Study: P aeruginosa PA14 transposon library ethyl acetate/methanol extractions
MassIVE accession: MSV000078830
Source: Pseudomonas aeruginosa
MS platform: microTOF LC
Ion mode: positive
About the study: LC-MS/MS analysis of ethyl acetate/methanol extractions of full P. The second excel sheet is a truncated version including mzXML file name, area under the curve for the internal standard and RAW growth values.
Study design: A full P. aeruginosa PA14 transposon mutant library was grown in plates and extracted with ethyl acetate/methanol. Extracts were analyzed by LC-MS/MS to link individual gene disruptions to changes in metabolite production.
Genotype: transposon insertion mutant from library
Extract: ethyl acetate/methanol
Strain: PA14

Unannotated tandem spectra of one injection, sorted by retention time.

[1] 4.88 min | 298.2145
mz | relative abundance [%]
298.215 | 100
184.075 | 17
159.068 | 15
172.075 | 13
186.088 | 8
185.082 | 8
173.082 | 5
175.057 | 4
296.198 | 3
146.061 | 2
177.065 | 2
198.097 | 2
199.086 | 2
214.116 | 2
145.049 | 2
168.075 | 2
160.070 | 2
210.095 | 2

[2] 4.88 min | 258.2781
mz | relative abundance [%]
175.063 | 100
186.061 | 18
240.272 | 18
188.083 | 11
119.069 | 9
132.085 | 8
162.051 | 8
202.088 | 8
147.068 | 8
145.054 | 7
146.060 | 7
148.087 | 7
189.076 | 7
133.054 | 6
256.292 | 6
105.866 | 6
159.072 | 5
168.179 | 5

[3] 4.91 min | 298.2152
mz | relative abundance [%]
298.216 | 100
159.068 | 27
184.074 | 14
172.078 | 14
185.081 | 10
296.204 | 7
198.091 | 6
175.059 | 3
210.090 | 3
186.089 | 3
173.080 | 3
160.068 | 2
168.081 | 2
211.103 | 2
158.054 | 2
196.069 | 2
184.891 | 2
291.127 | 1

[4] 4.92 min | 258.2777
mz | relative abundance [%]
175.067 | 100
147.070 | 59
258.281 | 54
186.055 | 46
188.072 | 37
176.064 | 34
240.267 | 27
164.055 | 26
213.201 | 24
146.057 | 23
189.076 | 21
201.066 | 21
116.042 | 19
174.054 | 19
133.054 | 18
148.079 | 18
159.065 | 18
157.045 | 17

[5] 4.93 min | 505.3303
mz | relative abundance [%]
153.128 | 100
171.138 | 67
135.118 | 47
154.130 | 16
97.066 | 13
172.133 | 8
93.064 | 8
503.368 | 8
112.127 | 6
363.262 | 6
67.050 | 6
179.097 | 6
85.025 | 5
349.795 | 5
129.135 | 5
89.057 | 5
352.064 | 5
109.098 | 5

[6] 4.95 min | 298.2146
mz | relative abundance [%]
298.217 | 100
159.069 | 24
184.075 | 22
185.083 | 20
172.075 | 15
186.086 | 7
296.200 | 6
211.092 | 5
173.087 | 5
176.064 | 4
146.064 | 3
196.076 | 3
198.095 | 2
210.096 | 2
242.155 | 2
212.101 | 2
183.063 | 2
174.049 | 2

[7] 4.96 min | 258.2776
mz | relative abundance [%]
175.061 | 100
186.059 | 31
258.275 | 25
188.072 | 22
176.070 | 21
177.030 | 14
146.059 | 14
240.284 | 14
200.073 | 11
147.073 | 9
146.116 | 8
245.999 | 8

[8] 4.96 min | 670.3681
mz | relative abundance [%]
381.259 | 100
315.106 | 48
537.221 | 27
503.245 | 26
129.055 | 19
211.127 | 18
171.137 | 16
527.318 | 15
153.128 | 15
391.162 | 13
245.035 | 12
153.053 | 11
382.260 | 11
409.194 | 10
203.023 | 9
287.115 | 9
561.298 | 8
410.162 | 8

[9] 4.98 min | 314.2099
mz | relative abundance [%]
314.212 | 100
159.068 | 23
175.062 | 20
198.091 | 10
184.076 | 9
162.053 | 9
172.076 | 9
186.063 | 8
312.226 | 7
188.071 | 6
146.059 | 6
174.054 | 4
189.074 | 4
199.096 | 4
176.068 | 4
158.058 | 4
202.089 | 4
160.075 | 3

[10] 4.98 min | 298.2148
mz | relative abundance [%]
298.217 | 100
185.083 | 30
159.069 | 28
184.075 | 28
172.076 | 18
186.088 | 6
168.083 | 5
160.074 | 5
173.080 | 5
198.087 | 4
296.201 | 4
212.104 | 2
242.155 | 2
210.099 | 1
145.047 | 1
170.052 | 1
214.118 | 1
175.063 | 1

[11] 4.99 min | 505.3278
mz | relative abundance [%]
153.128 | 100
135.118 | 36
97.066 | 25
503.353 | 24
171.139 | 22
107.082 | 9
101.063 | 6
171.068 | 6
109.103 | 5
324.312 | 5
154.129 | 5
124.997 | 4
136.118 | 4
133.083 | 4
85.102 | 4
95.086 | 4
147.134 | 4
79.051 | 3

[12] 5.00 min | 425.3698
mz | relative abundance [%]
322.311 | 100
289.013 | 24
334.003 | 22
286.987 | 12
300.002 | 11
291.007 | 10
307.009 | 10
267.963 | 10
181.081 | 9
227.092 | 9
314.176 | 9
157.101 | 8
232.960 | 7
292.019 | 7
326.255 | 7
245.110 | 6
251.973 | 6
336.184 | 6

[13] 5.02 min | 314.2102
mz | relative abundance [%]
314.211 | 100
175.063 | 20
188.067 | 18
159.067 | 18
312.228 | 11
172.073 | 10
146.057 | 10
184.075 | 8
198.090 | 8
174.053 | 6
162.054 | 5
158.062 | 5
189.074 | 4
176.065 | 4
214.119 | 4
245.103 | 3
160.074 | 3
298.214 | 3

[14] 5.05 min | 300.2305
mz | relative abundance [%]
300.231 | 100
298.216 | 70
184.075 | 23
159.068 | 22
172.076 | 14
186.089 | 10
185.082 | 9
160.071 | 4
173.081 | 4
198.094 | 2
130.063 | 2
174.082 | 2
188.074 | 2

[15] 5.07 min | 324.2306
mz | relative abundance [%]
324.232 | 100
172.074 | 78
198.090 | 40
159.069 | 40
184.073 | 30
162.053 | 24
160.079 | 22
199.100 | 21
185.079 | 19
173.091 | 16
210.094 | 16
187.091 | 15
147.026 | 14
158.992 | 13
200.103 | 13
175.059 | 12
222.115 | 11
146.030 | 10

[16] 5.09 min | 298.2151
mz | relative abundance [%]
298.216 | 100
159.066 | 34
184.076 | 27
185.081 | 19
172.075 | 16
186.088 | 7
160.070 | 5
168.080 | 3
173.083 | 3
199.100 | 2
198.090 | 2
228.141 | 1
214.121 | 1
175.059 | 1
170.094 | 1
242.162 | 1
145.047 | 1
226.113 | 1

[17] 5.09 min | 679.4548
mz | relative abundance [%]
153.126 | 100
171.140 | 63
163.144 | 42
181.156 | 41
189.146 | 39
161.129 | 36
137.131 | 33
153.045 | 31
199.167 | 28
135.119 | 27
179.142 | 27
155.150 | 25
159.065 | 23
239.093 | 21
129.055 | 19
141.090 | 19
327.338 | 18
172.140 | 17

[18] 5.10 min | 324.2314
mz | relative abundance [%]
172.073 | 100
324.231 | 82
198.091 | 42
184.076 | 34
159.064 | 23
183.070 | 16
190.034 | 15
186.238 | 11
146.031 | 10
168.074 | 10
267.056 | 10
203.177 | 9
85.031 | 9
160.075 | 9
203.050 | 9
210.087 | 8
252.135 | 8
133.010 | 7

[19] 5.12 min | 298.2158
mz | relative abundance [%]
298.219 | 100
184.076 | 37
159.068 | 21
185.083 | 19
172.076 | 14
186.089 | 7
168.082 | 4
198.092 | 3
173.080 | 3
160.072 | 2
158.061 | 1
199.094 | 1
145.054 | 1
183.068 | 1

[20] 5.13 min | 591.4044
mz | relative abundance [%]
591.411 | 100
300.233 | 13
315.154 | 11
298.217 | 7
317.245 | 7
412.212 | 7
299.208 | 7
195.136 | 6
259.095 | 6
316.237 | 6
269.101 | 6
474.308 | 6
339.101 | 6
459.079 | 6
183.007 | 5
185.039 | 5
270.148 | 5
588.719 | 5

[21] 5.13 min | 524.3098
mz | relative abundance [%]
381.260 | 100
357.183 | 72
153.129 | 42
211.130 | 36
263.040 | 25
173.007 | 21
171.138 | 20
245.110 | 20
301.191 | 18
435.229 | 18
99.118 | 17
71.054 | 16
264.054 | 16
98.978 | 16
189.005 | 16
453.442 | 15
144.035 | 15
217.049 | 15

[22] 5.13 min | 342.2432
mz | relative abundance [%]
342.239 | 100
175.061 | 30
184.072 | 27
159.068 | 19
324.236 | 19
340.243 | 17
158.061 | 15
172.080 | 14
198.093 | 14
240.238 | 12
188.071 | 10
227.102 | 8
238.125 | 8
170.102 | 8
162.048 | 7
109.097 | 7
173.075 | 7
174.057 | 7

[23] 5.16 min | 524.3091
mz | relative abundance [%]
211.129 | 100
381.257 | 68
357.188 | 52
153.126 | 34
221.109 | 14
171.134 | 14
227.098 | 13
120.023 | 13
317.136 | 11
111.023 | 11
201.002 | 11
329.134 | 11
203.086 | 11
263.111 | 10
221.043 | 10
481.217 | 10
272.152 | 9
332.977 | 9

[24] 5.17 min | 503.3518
mz | relative abundance [%]
153.126 | 100
171.137 | 55
503.354 | 40
135.117 | 22
111.114 | 10
172.136 | 9
81.070 | 7
154.133 | 7
323.256 | 6
95.086 | 5
93.070 | 4
83.081 | 3
501.506 | 3
203.186 | 3
206.772 | 3
342.937 | 3
265.049 | 3
126.899 | 3

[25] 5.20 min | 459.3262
mz | relative abundance [%]
459.327 | 100
313.126 | 10
286.190 | 8
261.120 | 8
268.171 | 7
323.027 | 7
216.255 | 6
420.183 | 6
350.164 | 6
286.986 | 6
210.048 | 5
294.004 | 5
359.251 | 5

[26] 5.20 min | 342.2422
mz | relative abundance [%]
342.243 | 100
159.067 | 41
198.086 | 24
160.073 | 22
340.217 | 18
162.053 | 15
209.088 | 14
184.074 | 12
188.075 | 12
202.088 | 11
257.139 | 11
196.072 | 9
146.054 | 9
340.314 | 8
145.048 | 8
147.065 | 8
212.104 | 8
326.243 | 8

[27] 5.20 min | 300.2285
mz | relative abundance [%]
298.212 | 100
300.228 | 89
185.082 | 48
159.070 | 23
172.080 | 20
186.086 | 12
171.021 | 11
175.058 | 10
187.056 | 10
147.065 | 9
160.071 | 9
215.088 | 9
241.105 | 8
184.080 | 7
189.044 | 7
259.115 | 7
198.085 | 7
200.108 | 7

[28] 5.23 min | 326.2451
mz | relative abundance [%]
326.246 | 100
324.234 | 50
172.075 | 42
198.090 | 25
159.067 | 17
184.076 | 16
173.072 | 10
199.094 | 10
185.074 | 8
160.076 | 6
201.113 | 4
156.075 | 4
186.083 | 4
197.060 | 4
224.105 | 4
144.043 | 4
100.021 | 4
171.802 | 4

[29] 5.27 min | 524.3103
mz | relative abundance [%]
357.186 | 100
381.260 | 95
211.129 | 62
171.136 | 33
153.127 | 24
159.000 | 20
187.058 | 16
169.051 | 14
85.025 | 13
326.324 | 13
297.139 | 12
159.065 | 12
307.125 | 12
185.008 | 11
245.100 | 11
288.122 | 10
116.984 | 10
283.209 | 10

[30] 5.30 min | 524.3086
mz | relative abundance [%]
381.259 | 100
357.187 | 88
211.128 | 83
171.138 | 28
153.127 | 23
415.235 | 21
287.114 | 21
203.023 | 17
98.972 | 17
159.000 | 16
227.092 | 16
245.037 | 16
331.138 | 16
433.243 | 15
439.236 | 13
263.045 | 13
355.187 | 11
305.132 | 11
